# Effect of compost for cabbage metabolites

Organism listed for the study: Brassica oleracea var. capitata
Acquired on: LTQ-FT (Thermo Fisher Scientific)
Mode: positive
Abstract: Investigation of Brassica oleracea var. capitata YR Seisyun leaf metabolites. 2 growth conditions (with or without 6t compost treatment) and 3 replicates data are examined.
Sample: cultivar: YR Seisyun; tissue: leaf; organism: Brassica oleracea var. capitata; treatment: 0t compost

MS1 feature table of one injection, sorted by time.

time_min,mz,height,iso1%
0.08,540.613,3.7e4,-
0.08,810.340,2.4e4,-
0.44,380.032,1.2e4,-
0.60,265.954,2.7e4,-
0.60,610.274,2.4e4,-
0.60,1101.618,1.3e4,-
0.73,380.032,1.3e4,-
0.79,267.951,2.7e4,-
0.79,312.998,1.1e4,-
0.92,1102.620,9.7e3,-
1.14,540.612,4.7e4,62
1.14,235.179,4.5e4,-
1.14,811.401,4.2e4,-
1.14,1362.265,2.7e4,-
1.14,405.196,2.2e4,34
1.14,810.842,2.0e4,-
1.14,380.032,1.8e4,-
1.14,1123.719,1.6e4,-
1.14,307.989,1.5e4,-
1.14,313.992,1.4e4,-
1.14,405.460,1.3e4,-
1.14,835.412,1.3e4,-
1.14,269.948,1.3e4,-
1.14,154.001,1.1e4,-
1.14,609.229,1.1e4,-
1.14,153.998,1.0e4,-
1.14,309.986,1.0e4,-
1.14,308.977,8.6e3,-
1.17,267.951,2.2e4,-
1.38,609.238,4.4e4,21
1.38,625.277,3.7e4,-
1.38,312.998,3.1e4,-
1.38,1360.765,2.8e4,142
1.38,641.272,2.2e4,32
1.38,1114.555,2.2e4,82
1.38,405.210,2.1e4,-
1.38,834.410,1.7e4,81
1.38,405.461,1.7e4,-
1.38,307.989,1.7e4,-
1.38,304.644,1.5e4,50
1.38,811.901,1.4e4,-
1.38,377.042,1.4e4,21
1.38,405.201,1.4e4,-
1.38,269.948,1.3e4,-
1.38,1080.891,1.2e4,-
1.38,579.271,1.2e4,-
1.38,1104.709,1.2e4,-
1.38,551.353,1.1e4,-
1.38,657.267,1.1e4,-
1.38,1116.056,1.0e4,-
1.38,818.397,9.1e3,-
1.38,313.992,9.0e3,-
1.38,1362.769,8.5e3,-
1.38,405.452,8.4e3,-
1.40,154.001,1.6e4,-
1.49,1102.618,8.4e3,-
1.79,540.612,3.0e4,78
1.79,380.032,1.9e4,-
1.79,304.646,1.3e4,-
1.79,818.396,1.0e4,-
1.79,612.289,9.9e3,-
1.79,313.991,9.5e3,-
1.83,311.002,3.8e4,-
1.83,309.005,3.7e4,-
1.83,267.951,3.5e4,-
1.83,304.643,2.6e4,24
1.83,810.340,1.3e4,86
1.83,811.440,1.0e4,-
1.83,307.989,1.0e4,-
1.83,154.001,9.1e3,-
1.98,312.998,9.7e3,-
2.11,810.455,1.9e4,-
2.11,609.230,8.4e3,-
2.17,1123.717,1.6e4,-
2.22,811.401,4.7e4,-
2.22,265.954,4.4e4,-
2.22,610.260,4.2e4,18
2.22,811.376,4.1e4,-
2.22,267.951,3.9e4,-
2.22,810.939,2.7e4,-
2.22,405.196,2.7e4,-
2.22,405.447,2.3e4,-
2.22,1101.617,2.2e4,-
2.22,313.992,1.3e4,-
2.22,153.998,1.3e4,-
2.22,269.948,1.2e4,-
2.22,405.210,1.1e4,-
2.22,378.027,1.0e4,-
2.22,154.000,1.0e4,-
2.22,829.390,9.0e3,-
2.22,550.828,8.6e3,-
2.27,236.184,4.2e4,-
2.27,304.641,3.1e4,20
2.27,540.612,2.3e4,103
2.27,834.409,1.6e4,80
2.27,154.001,1.2e4,-
2.27,304.646,1.0e4,21
2.29,810.338,1.8e4,85
2.29,811.440,1.2e4,-
2.32,1124.722,1.1e4,-
2.38,309.005,2.0e4,-
2.46,609.269,3.7e4,-
2.46,265.954,3.6e4,-
2.46,307.989,1.0e4,-
2.62,304.642,2.1e4,-
2.65,1123.717,1.6e4,-
2.68,309.005,2.7e4,-
2.98,311.002,3.8e4,-
3.01,609.238,4.7e4,19
3.01,312.998,3.0e4,-
3.01,405.210,2.7e4,-
3.01,1114.554,2.6e4,91
3.01,641.271,2.3e4,-
3.01,405.461,2.3e4,-
3.01,154.001,1.8e4,-
3.01,834.409,1.8e4,103
3.01,304.636,1.8e4,-
3.01,405.201,1.5e4,-
3.01,609.314,1.4e4,-
3.01,1362.770,1.4e4,-
3.01,1102.636,1.4e4,-
3.01,551.353,1.2e4,-
3.01,1080.889,1.1e4,-
3.01,570.326,1.1e4,-
3.01,269.948,1.0e4,-
3.01,405.451,1.0e4,-
3.01,405.456,9.9e3,-
3.01,562.344,9.0e3,-
3.01,154.999,8.8e3,-
3.19,540.612,3.8e4,-
3.19,609.230,1.2e4,-
3.22,1124.722,1.3e4,31
3.25,312.998,1.9e4,-
3.33,377.041,8.5e3,-
3.38,236.184,4.7e4,-
3.38,1080.554,1.0e4,-
3.38,379.038,9.1e3,-
3.38,818.397,9.1e3,85
3.41,810.436,4.8e4,-
3.41,304.641,4.2e4,-
3.41,810.340,2.9e4,79
3.41,540.947,2.5e4,-
3.41,380.032,2.3e4,-
3.41,1123.718,2.0e4,-
3.41,810.956,1.8e4,-
3.41,307.989,1.5e4,-
3.41,1116.058,1.4e4,-
3.41,154.001,1.3e4,-
3.41,405.461,1.1e4,-
3.41,1120.731,8.7e3,-
3.41,154.999,8.4e3,-
3.52,236.184,2.6e4,-
3.59,236.184,4.6e4,-
3.59,267.951,4.5e4,-
3.59,307.994,4.2e4,-
3.59,540.613,3.5e4,60
3.59,1360.762,3.3e4,111
3.59,1115.055,3.2e4,-
3.59,1362.264,2.4e4,-
3.59,312.998,2.3e4,-
3.59,380.032,2.0e4,19
3.59,311.992,1.7e4,-
3.59,612.289,1.6e4,-
3.59,811.902,1.5e4,-
3.59,304.645,1.4e4,-
3.59,405.447,1.4e4,-
3.59,311.988,1.3e4,-
3.59,307.989,1.3e4,-
3.59,269.947,1.3e4,-
3.59,154.000,1.1e4,-
3.59,1080.554,1.1e4,-
3.59,309.986,1.0e4,-
3.59,626.279,1.0e4,-
3.59,551.353,9.4e3,-
3.59,1081.223,8.9e3,-
3.59,153.998,8.8e3,-
3.59,154.999,8.5e3,-
3.70,265.954,1.7e4,-
3.92,304.642,2.6e4,-
3.92,810.340,1.5e4,94
3.92,312.998,1.4e4,-
3.92,377.041,8.9e3,-
3.95,236.184,2.7e4,-
4.01,309.004,2.8e4,-
4.09,311.001,4.5e4,-
4.09,265.954,3.8e4,-
4.09,810.939,2.4e4,-
4.09,540.612,2.0e4,75
4.09,380.032,1.8e4,-
4.09,312.998,1.3e4,-
4.09,819.417,1.3e4,-
4.09,818.397,9.2e3,34
4.09,405.461,9.1e3,-
4.09,269.948,8.7e3,-
4.23,311.001,2.3e4,-
4.31,309.004,4.5e4,-
4.31,311.001,4.2e4,-
4.31,540.946,1.3e4,-
4.31,312.998,1.3e4,-
4.31,1080.552,8.6e3,-
4.50,1101.615,8.5e3,-
4.56,309.004,3.0e4,-
4.56,304.642,2.2e4,-
4.56,810.841,1.1e4,-
4.79,265.954,4.2e4,-
4.79,810.940,3.8e4,-
4.79,405.210,1.9e4,-
4.79,812.421,1.9e4,-
4.79,1123.717,1.8e4,62
4.79,1115.558,1.8e4,67
4.79,811.441,1.5e4,-
4.79,154.001,1.4e4,-
4.79,307.989,1.4e4,-
4.79,313.992,1.1e4,-
4.79,376.043,8.6e3,-
4.81,818.415,4.5e4,90
4.81,609.238,3.9e4,21
4.81,1360.765,2.8e4,176
4.81,540.948,2.5e4,-
4.81,380.034,2.4e4,-
4.81,154.000,2.1e4,-
4.81,405.461,1.5e4,-
4.81,269.948,1.3e4,-
4.81,834.912,1.2e4,-
4.81,657.267,1.1e4,-
4.81,1102.637,1.1e4,25
4.81,154.999,1.1e4,-
4.81,309.986,9.9e3,-
4.81,305.143,9.2e3,-
4.81,153.999,8.8e3,-
4.87,811.901,1.1e4,-
4.90,307.994,4.0e4,19
4.90,309.003,2.9e4,-
4.90,304.634,1.7e4,-
4.90,1104.709,1.1e4,-
4.94,810.437,3.9e4,-
4.94,540.612,3.6e4,-
4.94,380.032,2.3e4,-
4.94,810.455,2.0e4,84
4.94,1101.632,1.9e4,-
4.94,834.410,1.8e4,35
4.94,819.417,1.8e4,-
4.94,405.447,1.7e4,-
4.94,641.272,1.6e4,-
4.94,304.647,1.3e4,-
4.94,377.041,1.2e4,-
4.94,405.201,1.1e4,-
4.94,1120.730,1.1e4,-
4.94,579.271,1.0e4,-
4.94,811.878,1.0e4,-
4.94,405.452,9.8e3,-
4.94,311.988,8.8e3,-
4.94,541.282,8.4e3,-
4.99,311.992,1.6e4,-
4.99,818.396,9.0e3,-
5.16,380.032,1.4e4,-
5.30,304.641,4.8e4,-
5.30,540.612,4.7e4,78
5.30,267.951,4.6e4,-
5.30,609.238,4.2e4,-
5.30,811.401,3.8e4,13
5.30,1115.055,3.2e4,76
5.30,1360.764,2.9e4,192
5.30,405.196,1.9e4,31
5.30,612.289,1.8e4,-
5.30,377.042,1.8e4,-
5.30,405.446,1.5e4,-
5.30,405.201,1.5e4,39
5.30,405.460,1.5e4,-
5.30,154.001,1.4e4,-
5.30,834.410,1.4e4,102
5.30,1080.552,1.4e4,-
5.30,657.266,1.3e4,-
5.30,626.280,1.3e4,-
5.30,609.231,1.3e4,-
5.30,1080.890,1.2e4,-
5.30,269.948,1.2e4,-
5.33,609.269,3.4e4,-
5.33,1101.616,1.1e4,-
5.53,311.001,2.9e4,-
5.66,235.178,3.2e4,-
5.69,267.951,3.8e4,-
5.69,265.954,3.7e4,-
5.69,304.641,3.6e4,-
5.69,818.414,3.0e4,-
5.69,1360.764,2.2e4,150
5.69,540.613,1.8e4,84
5.69,812.422,1.4e4,-
5.69,405.196,1.4e4,-
5.69,405.210,1.3e4,-
5.69,834.410,1.1e4,-
5.69,307.989,1.0e4,14
5.69,304.645,1.0e4,-
5.69,405.461,9.5e3,-
5.69,405.447,9.2e3,-
5.69,313.992,9.2e3,-
5.69,269.948,9.0e3,-
5.69,811.877,8.7e3,-
5.72,235.183,2.5e4,-
5.72,810.340,2.1e4,72
5.72,154.001,1.1e4,-
5.97,309.004,3.8e4,-
5.97,267.951,2.3e4,-
5.97,609.238,1.8e4,-
5.97,1360.761,1.4e4,-
5.97,810.340,9.8e3,69
5.99,236.184,3.6e4,-
6.07,311.995,4.0e4,-
6.19,476.160,3.0e4,-
6.19,1141.655,9.0e3,-
6.22,326.121,3.0e4,-
6.22,520.180,2.9e4,-
6.22,377.041,2.9e4,-
6.22,495.156,2.6e4,-
6.22,385.145,1.8e4,-
6.22,540.611,1.3e4,-
6.22,385.153,1.3e4,-
6.22,177.060,9.8e3,-
6.29,1189.434,3.6e4,50
6.29,219.026,1.6e4,-
6.29,163.060,1.4e4,-
6.29,204.084,9.4e3,-
6.31,489.191,3.2e4,-
6.31,1140.653,3.2e4,-
6.31,174.076,2.9e4,-
6.31,427.084,8.4e3,-
6.37,476.160,3.9e4,-
6.37,448.166,3.3e4,-
6.37,494.138,2.8e4,-
6.37,490.196,2.4e4,-
6.37,441.100,2.3e4,-
6.41,702.252,3.6e4,33
6.41,364.269,2.4e4,-
6.41,365.104,2.2e4,-
6.43,702.235,4.0e4,-
6.43,723.181,2.5e4,-
6.46,832.293,4.6e4,29
6.46,1027.353,4.3e4,-
6.46,505.176,4.1e4,-
6.46,864.319,3.4e4,-
6.46,702.282,2.0e4,-
6.46,1044.313,2.0e4,-
6.46,505.192,1.9e4,-
6.46,381.035,1.6e4,-
6.48,1174.407,4.2e4,-
6.48,666.244,2.2e4,-
6.48,148.060,1.9e4,-
6.48,180.073,1.8e4,-
6.48,494.163,1.2e4,-
6.48,610.273,9.7e3,-
6.51,723.162,3.5e4,-
6.51,504.201,3.2e4,-
6.51,666.174,2.1e4,-
6.51,162.074,1.9e4,-
6.51,489.186,1.3e4,-
6.51,382.073,9.5e3,-
6.53,147.076,3.9e4,-
6.53,379.038,3.7e4,-
6.53,707.221,3.3e4,-
6.53,1188.425,2.9e4,-
6.53,489.177,1.4e4,-
6.56,377.041,4.0e4,-
6.56,783.217,3.9e4,-
6.56,264.074,3.5e4,-
6.56,335.061,2.2e4,-
6.56,222.097,2.1e4,-
6.56,381.087,1.4e4,-
6.59,335.056,1.4e4,-
6.63,266.232,2.5e4,-
6.63,265.076,2.1e4,-
6.63,365.105,1.7e4,-
6.66,235.176,2.2e4,-
6.66,651.243,2.1e4,-
6.66,605.203,2.0e4,-
6.69,236.184,3.1e4,-
6.69,249.206,3.0e4,-
6.69,540.612,2.1e4,-
6.69,610.260,1.7e4,-
6.69,376.090,1.0e4,-
6.69,811.375,8.7e3,-
6.71,376.046,1.4e4,-
6.71,609.302,1.3e4,-
6.71,360.156,1.1e4,-
6.74,242.085,3.1e4,-
6.74,611.287,3.0e4,-
6.74,266.232,2.8e4,-
6.74,304.634,1.1e4,-
6.76,263.014,4.4e4,30
6.76,811.417,3.8e4,-
6.76,263.011,3.1e4,-
6.76,242.083,2.6e4,-
6.76,225.060,2.5e4,-
6.76,810.874,1.9e4,-
6.76,981.975,1.1e4,-
6.79,235.177,3.5e4,-
6.79,249.206,3.0e4,-
6.79,242.089,2.1e4,-
6.79,811.918,1.3e4,-
6.89,223.532,4.2e4,-
6.89,1101.617,2.8e4,-
